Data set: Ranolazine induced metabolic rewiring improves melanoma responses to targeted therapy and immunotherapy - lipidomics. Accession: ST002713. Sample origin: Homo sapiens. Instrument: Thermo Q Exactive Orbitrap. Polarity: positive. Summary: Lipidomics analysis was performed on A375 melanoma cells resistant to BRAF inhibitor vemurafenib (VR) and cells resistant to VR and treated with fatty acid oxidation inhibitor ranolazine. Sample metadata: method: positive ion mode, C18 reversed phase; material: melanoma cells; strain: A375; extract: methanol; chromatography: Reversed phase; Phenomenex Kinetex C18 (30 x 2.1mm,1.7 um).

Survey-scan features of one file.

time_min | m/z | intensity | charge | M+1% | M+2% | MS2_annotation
2.31 | 449.3379 | 5.2e6 | 1 | 27 | 5 |
2.31 | 279.1594 | 3.4e6 | 1 | 18 | - |
2.31 | 209.0811 | 2.5e6 | 1 | 12 | - |
2.31 | 191.0705 | 2.1e6 | 1 | 12 | - | C11H11O3+
2.31 | 478.3898 | 1.8e6 | 1 | 34 | - |
2.31 | 167.0341 | 1.3e6 | - | - | - |
2.31 | 429.2406 | 9.7e5 | 1 | 30 | 16 |
2.31 | 385.2742 | 5.8e5 | - | - | - | C25H37O3+
2.31 | 771.5747 | 4.5e5 | 1 | 38 | - |
2.31 | 436.3424 | 4.1e5 | - | - | - |
2.31 | 464.3739 | 3.6e5 | - | - | - |
2.33 | 371.3161 | 3.7e6 | 1 | 24 | 3 | Di(2-ethylhexyl) adipate, C22H42O4 [M+H]+
2.33 | 259.1906 | 3.8e5 | - | - | - |
2.35 | 368.4257 | 5.2e5 | 1 | 24 | - |
2.37 | 655.4321 | 5.5e7 | 1 | 42 | 10 |
2.37 | 614.4058 | 1.7e7 | 1 | 41 | 9 |
2.37 | 684.4838 | 2.3e6 | 1 | 47 | 11 |
2.37 | 597.3792 | 1.8e6 | 1 | 41 | 8 |
2.37 | 619.3614 | 8.7e5 | 1 | 45 | 9 |
2.37 | 714.4949 | 4.8e5 | 1 | 47 | - |
2.37 | 670.4688 | 4.2e5 | 1 | 42 | - |
2.37 | 491.3370 | 4.1e5 | - | - | - |
2.37 | 635.3353 | 4.0e5 | - | - | - |
2.37 | 628.4230 | 3.2e5 | 1 | 30 | - |
2.39 | 734.4972 | 3.6e5 | 1 | 44 | - | PS 32:1, C38H72NO10P [M+H]+
2.42 | 338.3421 | 3.2e6 | 1 | 23 | - | C22H44NO+
2.42 | 409.3293 | 1.8e6 | - | - | - |
2.44 | 760.5133 | 5.8e5 | 1 | 46 | - | PS 34:2, C40H74NO10P [M+H]+
2.44 | 599.5043 | 4.9e5 | - | - | - |
2.44 | 549.4882 | 4.8e5 | 1 | 39 | - |
2.44 | 876.5606 | 4.4e5 | - | - | - |
2.44 | 834.5289 | 3.6e5 | 1 | 66 | - |
2.46 | 625.5199 | 2.0e6 | 1 | 45 | - |
2.46 | 902.5760 | 1.9e6 | 1 | 53 | - |
2.46 | 885.5494 | 7.3e5 | 1 | 54 | - |
2.46 | 575.5040 | 6.1e5 | 1 | 41 | - |
2.46 | 601.5198 | 5.0e5 | 1 | 41 | - |
2.46 | 907.5316 | 4.2e5 | - | - | - | C47H81NaO13P+
2.46 | 878.5756 | 3.1e5 | 1 | 51 | - |
2.48 | 717.5547 | 5.8e5 | 1 | 47 | - |
2.48 | 786.5284 | 3.7e5 | 1 | 49 | - | PS 36:3, C42H76NO10P [M+H]+
2.48 | 748.5138 | 3.1e5 | - | - | - | PS 33:1, C39H74NO10P [M+H]+
2.50 | 132.1385 | 7.3e6 | - | - | - |
2.50 | 736.5127 | 4.8e5 | - | - | - | PS 32:0, C38H74NO10P [M+H]+
2.50 | 613.5198 | 3.9e5 | - | - | - |
2.50 | 774.5296 | 3.2e5 | - | - | - |
2.52 | 675.5441 | 7.0e6 | 1 | 44 | 9 | SM 32:1;O2, C37H75N2O6P [M+H]+
2.52 | 762.5283 | 5.8e6 | 1 | 44 | - | PS 34:1, C40H76NO10P [M+H]+
2.52 | 678.5074 | 3.8e6 | 1 | 40 | 9 | PC 28:0, C36H72NO8P [M+H]+
2.52 | 702.5080 | 6.2e5 | - | - | - | PC 30:2, C38H72NO8P [M+H]+
2.52 | 752.5212 | 5.1e5 | 1 | 48 | - | PC 34:5, C42H74NO8P [M+H]+
2.52 | 651.5354 | 4.2e5 | 1 | 47 | - |
2.52 | 551.5038 | 3.1e5 | 1 | 34 | - |
2.54 | 683.4634 | 4.8e7 | 1 | 45 | 11 |
2.54 | 642.4369 | 1.4e7 | 1 | 43 | 10 | C38H60NO7+
2.54 | 701.5594 | 1.3e7 | 1 | 44 | - | SM 34:2;O2, C39H77N2O6P [M+H]+
2.54 | 577.5194 | 4.3e6 | 1 | 40 | 9 |
2.54 | 788.5438 | 3.6e6 | 1 | 46 | - |
2.54 | 712.5146 | 2.4e6 | 1 | 49 | - |
2.54 | 766.5605 | 2.2e6 | 1 | 46 | - |
2.54 | 836.5440 | 2.1e6 | 1 | 57 | - |
2.54 | 742.5263 | 1.3e6 | 1 | 44 | - |
2.54 | 625.4106 | 1.3e6 | 1 | 39 | - |
2.54 | 749.5314 | 7.7e5 | 1 | 57 | - |
2.54 | 909.5468 | 6.2e5 | 1 | 54 | - |
2.54 | 880.5910 | 5.5e5 | 1 | 51 | - |
2.54 | 698.4996 | 4.3e5 | 1 | 50 | - |
2.54 | 863.5643 | 3.2e5 | 1 | 59 | - |
2.54 | 928.5913 | 3.2e5 | 1 | 63 | - |
2.56 | 627.5352 | 1.1e7 | 1 | 44 | - |
2.56 | 904.5910 | 1.0e7 | 1 | 54 | 19 |
2.56 | 887.5645 | 4.3e6 | 1 | 56 | 20 |
2.56 | 603.5351 | 1.5e6 | 1 | 50 | - | C39H71O4+
2.56 | 653.5507 | 9.3e5 | 1 | 43 | - |
2.56 | 930.6064 | 7.8e5 | 1 | 51 | - |
2.56 | 812.5435 | 5.5e5 | - | - | - |
2.59 | 704.5227 | 8.6e6 | 1 | 42 | - | C38H75NO8P+
2.59 | 689.5595 | 7.6e6 | 1 | 42 | 11 |
2.59 | 838.5592 | 4.1e6 | 1 | 52 | - |
2.59 | 728.5224 | 1.7e6 | 1 | 46 | - | PC 32:3, C40H74NO8P [M+H]+
2.59 | 776.5448 | 1.6e6 | 1 | 44 | 108 | PS 35:1, C41H78NO10P [M+H]+
2.59 | 762.5751 | 5.7e5 | 1 | 50 | - |
2.59 | 792.5766 | 5.4e5 | - | - | - | PG 36:2, C42H79O10P [M+NH4]+
2.61 | 754.5383 | 2.9e6 | 1 | 48 | - |
2.61 | 692.5227 | 2.4e6 | 1 | 40 | 9 | PC 29:0, C37H74NO8P [M+H]+
2.61 | 804.5532 | 2.2e6 | 1 | 51 | - | PC 38:7, C46H78NO8P [M+H]+
2.61 | 814.5591 | 1.6e6 | 1 | 51 | - |
2.61 | 719.5701 | 1.6e6 | 1 | 43 | 12 |
2.61 | 1024.6781 | 1.3e6 | 1 | 59 | - |
2.61 | 801.5524 | 9.0e5 | 1 | 72 | - |
2.61 | 723.4873 | 4.0e5 | 1 | 50 | - |
2.61 | 429.3727 | 3.8e5 | - | - | - |
2.61 | 591.5348 | 3.4e5 | 1 | 40 | - |
2.63 | 730.5379 | 1.2e7 | 1 | 44 | - | PC 32:2, C40H76NO8P [M+H]+
2.63 | 664.5282 | 8.6e5 | 1 | 42 | - | PC O-28:0, C36H74NO7P [M+H]+
2.63 | 764.5421 | 8.1e5 | 1 | 43 | - |
2.63 | 447.3469 | 5.5e5 | 1 | 31 | - |
2.63 | 715.5750 | 5.1e5 | - | - | - | SM 35:2;O2, C40H79N2O6P [M+H]+
2.65 | 790.5590 | 1.6e7 | 1 | 48 | 13 |
2.65 | 780.5530 | 6.5e6 | 1 | 52 | - |
2.65 | 718.5378 | 5.4e6 | 1 | 41 | - |
2.65 | 830.5682 | 1.7e6 | 1 | 48 | - |
2.65 | 840.5736 | 1.7e6 | 1 | 50 | 55 |
2.65 | 788.5908 | 1.6e6 | 1 | 54 | - |
2.65 | 605.5501 | 1.6e6 | 1 | 43 | 7 | C39H73O4+
2.65 | 838.6059 | 1.3e6 | 1 | 46 | - |
2.65 | 750.5655 | 8.3e5 | 1 | 44 | - | C40H80NO9P [M+H]+
2.65 | 655.5655 | 4.3e5 | - | - | - |
2.65 | 932.6212 | 3.7e5 | - | - | - |
2.65 | 888.6206 | 3.5e5 | 1 | 54 | - |
2.67 | 703.5747 | 6.2e7 | 1 | 44 | 11 |
2.67 | 756.5533 | 1.3e7 | 1 | 47 | - |
2.67 | 814.6060 | 2.3e6 | 1 | 52 | - |
2.67 | 823.6524 | 8.7e5 | 1 | 47 | - |
2.67 | 816.5734 | 7.1e5 | 1 | 44 | 84 |
2.67 | 725.5566 | 7.1e5 | 1 | 42 | - |
2.69 | 706.5378 | 3.9e7 | 1 | 42 | 11 | C38H77NO8P+
2.69 | 764.5906 | 6.2e6 | 1 | 47 | - |
2.69 | 744.5533 | 5.7e6 | 1 | 46 | - | C41H79NO8P+
2.69 | 776.5822 | 1.0e6 | 1 | 43 | - |
2.69 | 802.6060 | 9.1e5 | 1 | 55 | - |
2.69 | 837.6676 | 4.6e5 | - | - | - |
2.69 | 738.5063 | 4.3e5 | 1 | 42 | - |
2.71 | 790.6059 | 2.1e7 | 1 | 48 | - |
2.71 | 1464.0987 | 5.0e6 | 1 | 89 | 41 |
2.71 | 864.6218 | 3.5e6 | 1 | 57 | - |
2.71 | 1438.0814 | 1.7e6 | 1 | 86 | 41 |
2.71 | 729.5901 | 1.6e6 | - | - | - |
2.71 | 795.5708 | 8.8e5 | - | - | - |
2.71 | 856.5831 | 8.8e5 | 1 | 46 | - | PC 42:9, C50H82NO8P [M+H]+
2.71 | 1488.0966 | 8.2e5 | 1 | 88 | - |
2.71 | 828.6219 | 6.2e5 | 1 | 55 | - |
2.71 | 1462.0772 | 5.4e5 | 1 | 100 | - |
2.71 | 1476.0978 | 4.6e5 | 1 | 76 | - |
2.71 | 736.5620 | 3.7e5 | - | - | - |
2.71 | 1435.1208 | 3.7e5 | 1 | 81 | - |
2.71 | 462.1463 | 3.4e5 | 1 | 32 | - |
2.71 | 678.5418 | 3.1e5 | - | - | - |
2.73 | 732.5532 | 1.3e8 | 1 | 45 | - |
2.73 | 806.5685 | 2.3e7 | 1 | 52 | - |
2.73 | 782.5686 | 2.0e7 | 1 | 49 | - |
2.73 | 832.5840 | 1.7e7 | 1 | 56 | - |
2.73 | 770.5686 | 4.5e6 | 1 | 47 | - |
2.73 | 1490.1144 | 4.4e6 | 1 | 85 | - |
2.73 | 840.6212 | 3.2e6 | 1 | 50 | - |
2.73 | 717.5904 | 2.6e6 | - | - | - | SM 35:1;O2, C40H81N2O6P [M+H]+
2.73 | 890.6369 | 2.3e6 | 1 | 53 | - |
2.73 | 849.6685 | 2.2e6 | 1 | 46 | - |
2.73 | 875.6836 | 2.0e6 | 1 | 51 | - |
2.73 | 706.5892 | 1.6e6 | 1 | 25 | - |
2.73 | 764.5215 | 1.4e6 | 1 | 51 | - |
2.73 | 764.5571 | 1.4e6 | 1 | 63 | - |
2.73 | 863.6835 | 1.2e6 | 1 | 42 | - |
2.73 | 820.5837 | 1.2e6 | 1 | 50 | - |
2.73 | 889.6993 | 1.1e6 | 1 | 46 | - |
2.73 | 1452.0996 | 6.8e5 | 1 | 63 | 29 |
2.73 | 882.5997 | 5.6e5 | 1 | 56 | - | PC 44:10, C52H84NO8P [M+H]+
2.73 | 854.5681 | 5.3e5 | 1 | 63 | - | PC 42:10, C50H80NO8P [M+H]+
2.73 | 369.3513 | 3.9e5 | - | - | - |
2.73 | 828.5511 | 3.8e5 | 1 | 51 | - |
2.73 | 714.5427 | 3.5e5 | 1 | 45 | - |
2.73 | 354.2848 | 3.4e5 | 1 | 20 | - |
2.73 | 861.6669 | 3.2e5 | 1 | 43 | - |
2.75 | 758.5686 | 1.2e8 | 1 | 46 | - | PC 34:2, C42H80NO8P [M+H]+
2.75 | 808.5835 | 3.3e7 | 1 | 49 | - |
2.75 | 816.6215 | 1.8e7 | 1 | 47 | - |
2.75 | 720.5533 | 1.2e7 | 1 | 45 | 11 | PC 31:0, C39H78NO8P [M+H]+
2.75 | 866.6364 | 4.2e6 | 1 | 55 | - |
2.75 | 690.5427 | 2.0e6 | 1 | 40 | - | PC O-30:1, C38H76NO7P [M+H]+
2.75 | 778.6066 | 1.8e6 | 1 | 45 | - |
2.75 | 1478.1165 | 8.7e5 | 1 | 94 | - |
2.75 | 690.5068 | 6.8e5 | 1 | 44 | - |
2.75 | 858.5983 | 6.3e5 | 1 | 56 | - |
2.75 | 925.6982 | 3.2e5 | - | - | - |
2.78 | 784.5838 | 4.9e7 | 1 | 49 | - |
2.78 | 746.5687 | 3.7e7 | 1 | 47 | - |
2.78 | 842.6369 | 6.1e6 | 1 | 55 | - |
2.78 | 804.6215 | 4.5e6 | 1 | 45 | 12 |
2.78 | 692.5582 | 3.7e6 | 1 | 45 | 8 |
2.78 | 722.5116 | 3.2e6 | 1 | 44 | - | C41H73NO7P+
2.78 | 892.6509 | 1.5e6 | 1 | 49 | - |
2.78 | 844.6051 | 7.0e5 | 1 | 60 | - |
2.78 | 901.6994 | 5.0e5 | 1 | 56 | - |
2.80 | 834.5987 | 1.0e7 | 1 | 53 | - | PC 40:6, C48H84NO8P [M+H]+
2.80 | 716.5585 | 3.0e6 | 1 | 45 | - |
2.80 | 716.5223 | 3.0e6 | 1 | 45 | - | C39H75NO8P+
2.80 | 830.6369 | 2.2e6 | 1 | 54 | - |
2.80 | 790.5356 | 1.4e6 | 1 | 60 | - |
2.80 | 740.5218 | 1.2e6 | 1 | 45 | - | C41H75NO8P+
2.82 | 734.5685 | 9.8e7 | 1 | 43 | 11 |
2.82 | 772.5841 | 2.1e7 | 1 | 49 | - | C43H83NO8P+
2.82 | 766.5372 | 5.7e6 | 1 | 48 | - |
2.82 | 792.6216 | 5.6e6 | 1 | 52 | - |
2.82 | 742.5374 | 3.7e6 | 1 | 43 | - |
2.82 | 731.6059 | 3.3e6 | 1 | 45 | - |
2.82 | 766.5734 | 3.1e6 | 1 | 46 | - |
2.82 | 1468.1284 | 2.2e6 | - | - | - |
2.82 | 742.5738 | 1.7e6 | 1 | 53 | - |
2.82 | 822.5985 | 1.4e6 | 1 | 42 | - | C47H85NO8P+
2.82 | 1467.1183 | 1.1e6 | - | - | - |
2.82 | 868.6490 | 9.5e5 | 1 | 55 | - |
2.82 | 816.5875 | 7.7e5 | 1 | 44 | - |
2.82 | 1480.1323 | 7.1e5 | 1 | 65 | - |
2.82 | 851.6833 | 4.8e5 | 1 | 61 | - |
2.82 | 850.6401 | 4.7e5 | - | - | - |
2.82 | 865.6967 | 3.1e5 | 1 | 57 | - |
2.84 | 818.6373 | 1.2e7 | 1 | 47 | 11 |
2.84 | 748.5286 | 6.1e6 | 1 | 50 | - |
2.84 | 792.5889 | 4.6e6 | 1 | 54 | - |
2.84 | 768.5889 | 4.1e6 | 1 | 52 | - | PC O-36:4, C44H82NO7P [M+H]+
2.84 | 1494.1456 | 3.7e6 | 1 | 80 | 36 |
2.84 | 818.6035 | 2.0e6 | 1 | 63 | - |
2.84 | 1492.1272 | 1.8e6 | 1 | 95 | - |
2.84 | 706.5733 | 1.5e6 | 1 | 49 | 10 |
2.84 | 891.7149 | 7.8e5 | 1 | 47 | - |
2.84 | 736.5298 | 4.5e5 | 1 | 48 | - |
2.86 | 760.5842 | 2.9e8 | 1 | 48 | - | C42H82NO8P [M+H]+
2.86 | 810.5990 | 1.2e7 | 1 | 53 | - | PC 38:4, C46H84NO8P [M+H]+
2.86 | 724.5272 | 1.0e7 | 1 | 48 | 16 | C41H75NO7P+
2.86 | 794.6044 | 7.5e6 | 1 | 48 | - | PC O-38:5, C46H84NO7P [M+H]+
2.86 | 774.5439 | 3.1e6 | 1 | 52 | - | C45H77NO7P+
2.86 | 798.5985 | 2.1e6 | 1 | 53 | - |
2.86 | 184.0733 | 2.0e6 | 1 | 5 | - | C5H15NO4P+
2.86 | 877.6996 | 1.0e6 | 1 | 50 | - |
2.86 | 1484.1023 | 7.3e5 | 1 | 101 | 54 |
2.86 | 860.6146 | 7.3e5 | 1 | 48 | - |
2.86 | 536.1653 | 7.1e5 | 1 | 49 | 23 |
2.86 | 190.1436 | 4.5e5 | - | - | - |
2.86 | 798.5418 | 4.5e5 | 1 | 46 | - |
2.88 | 786.5995 | 1.4e8 | 1 | 48 | - |
2.88 | 750.5428 | 1.6e7 | 1 | 51 | - |
2.88 | 748.5837 | 1.4e7 | 1 | 42 | 9 |
2.88 | 718.5380 | 1.0e7 | 1 | 44 | - |
2.88 | 836.6150 | 8.9e6 | 1 | 54 | - |
2.88 | 844.6529 | 6.4e6 | 1 | 54 | - |
2.88 | 732.5891 | 3.0e6 | 1 | 50 | - |
2.88 | 700.5282 | 1.1e6 | 1 | 41 | - | C39H75NO7P+
2.88 | 903.7156 | 7.5e5 | 1 | 54 | - |
2.88 | 846.6212 | 6.4e5 | - | - | - |
2.88 | 894.6665 | 6.2e5 | 1 | 38 | - |
2.88 | 872.6386 | 5.9e5 | - | - | - |
2.88 | 577.5180 | 5.3e5 | 1 | 49 | - |
2.88 | 807.6400 | 3.3e5 | - | - | - |
2.88 | 787.6792 | 3.1e5 | - | - | - |
2.90 | 774.5997 | 3.0e7 | 1 | 49 | - |
2.90 | 720.5893 | 2.4e7 | 1 | 44 | 11 | PC O-32:0, C40H82NO7P [M+H]+
2.90 | 744.5533 | 2.2e7 | 1 | 47 | - |
2.90 | 718.5741 | 1.4e7 | 1 | 46 | - |
2.90 | 812.6147 | 1.1e7 | 1 | 51 | - |
2.90 | 792.5526 | 5.1e6 | 1 | 50 | - |
2.90 | 832.6525 | 1.7e6 | 1 | 43 | - |
2.90 | 862.6314 | 1.7e6 | 1 | 50 | - |
2.90 | 603.5331 | 9.6e5 | 1 | 46 | - |
2.90 | 778.6434 | 8.6e5 | - | - | - |
2.90 | 824.6158 | 8.5e5 | 1 | 58 | - |
2.90 | 762.5427 | 8.2e5 | 1 | 58 | - |
2.90 | 1478.1488 | 6.4e5 | - | - | - |
2.90 | 870.6680 | 5.7e5 | 1 | 52 | - |
2.90 | 809.6493 | 5.4e5 | - | - | - |
2.90 | 688.5266 | 4.1e5 | 1 | 41 | - |
2.92 | 746.6051 | 5.5e7 | 1 | 45 | - |
2.92 | 744.5898 | 1.2e7 | 1 | 49 | - |
2.92 | 768.5529 | 1.2e7 | 1 | 51 | 27 |
2.92 | 800.6154 | 7.9e6 | 1 | 51 | - | C45H87NO8P+
2.92 | 794.5679 | 6.2e6 | 1 | 53 | - |
2.92 | 804.6592 | 2.3e6 | 1 | 51 | - |
2.92 | 764.5585 | 2.0e6 | 1 | 54 | - |
2.92 | 738.5428 | 1.9e6 | 1 | 51 | 27 |
2.92 | 676.5278 | 1.4e6 | 1 | 40 | - |
2.92 | 538.5193 | 1.2e6 | 1 | 38 | - | Cer 34:1;O2, C34H67NO3 [M+H]+
2.92 | 520.5088 | 1.2e6 | 1 | 43 | - | Cer 34:1;O2, C34H67NO3 [M+H-H2O]+
2.92 | 1481.1725 | 8.5e5 | - | - | - |
2.92 | 522.5973 | 6.9e5 | - | - | - |
2.92 | 714.5431 | 4.0e5 | 1 | 49 | - |
2.94 | 762.5982 | 9.5e7 | 1 | 43 | 11 |
2.94 | 702.5430 | 9.4e6 | 1 | 41 | - |
2.94 | 770.6049 | 5.0e6 | 1 | 49 | - |
2.94 | 820.6183 | 4.2e6 | 1 | 51 | - |
2.94 | 820.6525 | 3.1e6 | 1 | 55 | - |
2.94 | 759.6366 | 1.4e6 | - | - | - |
2.94 | 760.6419 | 1.2e6 | - | - | - |
2.94 | 1463.1216 | 3.6e5 | 1 | 89 | 79 |
2.96 | 788.6148 | 9.4e7 | 1 | 48 | 13 | PC 36:1, C44H86NO8P [M+H]+
2.96 | 752.5587 | 1.6e7 | 1 | 48 | 16 |
2.96 | 772.6209 | 9.5e6 | 1 | 46 | - |
2.96 | 776.5583 | 7.9e6 | 1 | 51 | - |
2.96 | 796.6199 | 4.7e6 | 1 | 54 | - |
2.96 | 838.6303 | 3.7e6 | 1 | 46 | - |
2.96 | 734.6043 | 3.4e6 | 1 | 41 | 10 |
2.96 | 785.6524 | 3.3e6 | 1 | 50 | - |
2.96 | 758.6046 | 1.6e6 | 1 | 50 | - |
2.96 | 874.6534 | 1.0e6 | 1 | 42 | 25 | PS 42:1, C48H92NO10P [M+H]+
2.96 | 826.6290 | 5.7e5 | 1 | 52 | - |
2.96 | 830.6758 | 4.1e5 | - | - | - |
2.98 | 814.6311 | 1.5e7 | 1 | 54 | - |
2.98 | 778.5739 | 1.5e7 | 1 | 52 | - |
2.98 | 811.6679 | 8.9e6 | 1 | 52 | - | SM 42:3;O2, C47H91N2O6P [M+H]+
2.98 | 846.6685 | 5.2e6 | 1 | 48 | 11 |
2.98 | 728.5587 | 4.1e6 | 1 | 46 | - |
2.98 | 537.5356 | 4.1e6 | - | - | - |
2.98 | 822.6338 | 3.4e6 | 1 | 55 | - | PC O-40:5, C48H88NO7P [M+H]+
2.98 | 1134.7880 | 1.8e6 | 1 | 57 | - |
2.98 | 761.6198 | 1.5e6 | - | - | - |
2.98 | 595.5886 | 1.4e6 | 1 | 45 | - |
2.98 | 864.6476 | 1.4e6 | 1 | 52 | - | PC 42:5, C50H90NO8P [M+H]+
2.98 | 872.6846 | 7.8e5 | 1 | 70 | - |
2.98 | 905.7310 | 3.8e5 | 1 | 68 | - |
2.98 | 1108.7728 | 3.8e5 | - | - | - |
2.98 | 810.6351 | 3.1e5 | - | - | - |
3.00 | 746.5696 | 2.8e7 | 1 | 46 | - |
3.00 | 776.6131 | 4.5e6 | 1 | 39 | - |
3.00 | 799.6691 | 3.7e6 | 1 | 48 | - | SM 41:2;O2, C46H91N2O6P [M+H]+
3.00 | 796.5834 | 3.6e6 | 1 | 47 | - |
3.00 | 840.6461 | 2.0e6 | 1 | 52 | - |
3.00 | 605.5496 | 1.3e6 | - | - | - |
3.00 | 773.6536 | 6.1e5 | - | - | - |
3.00 | 852.6541 | 4.0e5 | - | - | - |
3.00 | 834.6636 | 3.4e5 | - | - | - |
3.02 | 748.6201 | 2.0e7 | 1 | 43 | 10 |
3.02 | 802.6312 | 4.5e6 | 1 | 44 | - | PC 37:1, C45H88NO8P [M+H]+
3.02 | 828.6478 | 1.3e6 | 1 | 51 | - |
3.02 | 584.5252 | 1.1e6 | 1 | 38 | - | C35H66O5 [M+NH4]+
3.02 | 806.6716 | 9.5e5 | 1 | 51 | - |
3.02 | 660.5785 | 4.5e5 | - | - | - |
3.02 | 890.6646 | 3.4e5 | 1 | 56 | - | PC 44:6, C52H92NO8P [M+H]+
3.04 | 663.4538 | 1.0e7 | 1 | 46 | 12 |
3.04 | 721.5070 | 9.7e6 | 1 | 49 | 16 |
3.04 | 787.6674 | 8.4e6 | 1 | 48 | 11 |
3.04 | 774.6366 | 7.3e6 | 1 | 50 | - | PC O-36:1, C44H88NO7P [M+H]+
3.04 | 780.5926 | 7.0e6 | 1 | 51 | - |
3.04 | 550.6288 | 5.8e6 | 1 | 42 | - |
3.04 | 730.5743 | 5.3e6 | 1 | 49 | - |
3.04 | 704.5566 | 2.4e6 | 1 | 44 | - |
3.04 | 680.4804 | 2.4e6 | 1 | 43 | 11 |
3.04 | 824.6513 | 1.8e6 | 1 | 48 | - |
3.04 | 866.6634 | 9.9e5 | 1 | 58 | - |
3.04 | 972.7340 | 7.2e5 | 1 | 68 | - |
3.04 | 804.5903 | 5.6e5 | 1 | 53 | - |
3.04 | 848.6502 | 5.5e5 | 1 | 50 | - |
3.04 | 832.6910 | 3.6e5 | - | - | - |
3.06 | 813.6839 | 3.5e7 | 1 | 52 | - | SM 42:2;O2, C47H93N2O6P [M+H]+
3.06 | 816.6460 | 5.3e6 | 1 | 46 | - | PC 38:1, C46H90NO8P [M+H]+
3.06 | 791.6294 | 2.6e6 | - | - | - |
3.06 | 610.5409 | 1.2e6 | 1 | 55 | - |
3.06 | 835.6678 | 4.3e5 | - | - | - |
3.06 | 874.6997 | 3.2e5 | - | - | - |
3.09 | 565.5670 | 4.9e6 | 1 | 38 | 8 |
3.09 | 623.6201 | 2.9e6 | 1 | 41 | - |
3.09 | 842.6634 | 2.9e6 | 1 | 55 | - | PC 40:2, C48H92NO8P [M+H]+
3.09 | 1136.8024 | 1.7e6 | 1 | 65 | 28 |
3.09 | 806.6050 | 9.3e5 | 1 | 56 | - |
3.09 | 756.5884 | 8.3e5 | 1 | 49 | - |
3.09 | 636.5563 | 7.8e5 | 1 | 44 | - | DG 36:3, C39H70O5 [M+NH4]+
3.09 | 850.6683 | 7.7e5 | 1 | 53 | - | PC O-42:5, C50H92NO7P [M+H]+
3.09 | 652.6727 | 6.0e5 | 1 | 50 | - |
3.09 | 660.5554 | 5.6e5 | 1 | 51 | - |
3.09 | 839.7000 | 4.1e5 | - | - | - |
3.09 | 892.6790 | 3.9e5 | 1 | 61 | - |
3.11 | 801.6850 | 3.8e6 | 1 | 51 | 19 |
3.11 | 810.6814 | 1.6e6 | - | - | - |
3.11 | 827.7018 | 1.4e6 | - | - | - |
3.11 | 782.6022 | 1.3e6 | 1 | 50 | - |
3.11 | 868.6791 | 1.2e6 | 1 | 49 | - | PC 42:3, C50H94NO8P [M+H]+
3.11 | 688.6089 | 1.2e6 | 1 | 50 | - |
3.11 | 653.5712 | 7.0e5 | 1 | 44 | - |
3.11 | 826.6667 | 5.9e5 | 1 | 29 | - |
3.13 | 612.5566 | 5.7e6 | 1 | 43 | - |
3.13 | 551.5037 | 4.6e6 | 1 | 37 | - |
3.13 | 586.5410 | 4.1e6 | 1 | 40 | 9 | DG 32:0, C35H68O5 [M+NH4]+
3.13 | 776.6518 | 2.6e6 | 1 | 51 | - |
3.13 | 339.2896 | 1.4e6 | 1 | 26 | - |
3.13 | 764.5732 | 1.3e6 | - | - | - |
3.13 | 974.7497 | 9.5e5 | - | - | - |
3.13 | 800.6524 | 7.5e5 | - | - | - |
3.13 | 808.6211 | 6.7e5 | 1 | 45 | - |
3.13 | 856.6794 | 4.8e5 | 1 | 48 | - |
3.13 | 686.5722 | 4.4e5 | 1 | 42 | - |
3.13 | 894.6948 | 3.4e5 | 1 | 59 | - | PC 44:4, C52H96NO8P [M+H]+
3.13 | 595.5298 | 3.2e5 | - | - | - |
3.15 | 815.6987 | 1.8e7 | 1 | 50 | 13 |
3.15 | 662.5721 | 7.9e6 | 1 | 45 | - | DG 38:4, C41H72O5 [M+NH4]+
3.15 | 638.5722 | 3.3e6 | 1 | 47 | - |
3.15 | 802.6686 | 1.3e6 | 1 | 55 | - |
3.15 | 646.6139 | 9.8e5 | 1 | 56 | - |
3.15 | 688.5870 | 7.2e5 | - | - | - |
3.15 | 645.5448 | 6.4e5 | 1 | 45 | - |
3.15 | 628.6038 | 5.2e5 | - | - | - |
3.15 | 837.6823 | 4.1e5 | - | - | - |
3.15 | 627.5353 | 3.3e5 | 1 | 50 | - |
3.17 | 844.6794 | 2.4e6 | 1 | 53 | - | PC 40:1, C48H94NO8P [M+H]+
3.17 | 841.7156 | 7.5e5 | 1 | 52 | - |
3.17 | 626.5724 | 6.8e5 | 1 | 47 | - |
3.17 | 878.6997 | 6.0e5 | - | - | - | PC O-44:5, C52H96NO7P [M+H]+
3.17 | 852.6836 | 4.8e5 | 1 | 58 | - | PC O-42:4, C50H94NO7P [M+H]+
3.17 | 629.5512 | 3.1e5 | - | - | - |
3.19 | 870.6947 | 2.4e6 | 1 | 56 | - | PC 42:2, C50H96NO8P [M+H]+
3.19 | 665.5912 | 9.5e5 | 1 | 56 | - |
3.19 | 829.7194 | 7.1e5 | - | - | - |
3.19 | 1443.0072 | 6.8e5 | 1 | 74 | - |
3.19 | 896.7102 | 6.3e5 | 1 | 55 | - |
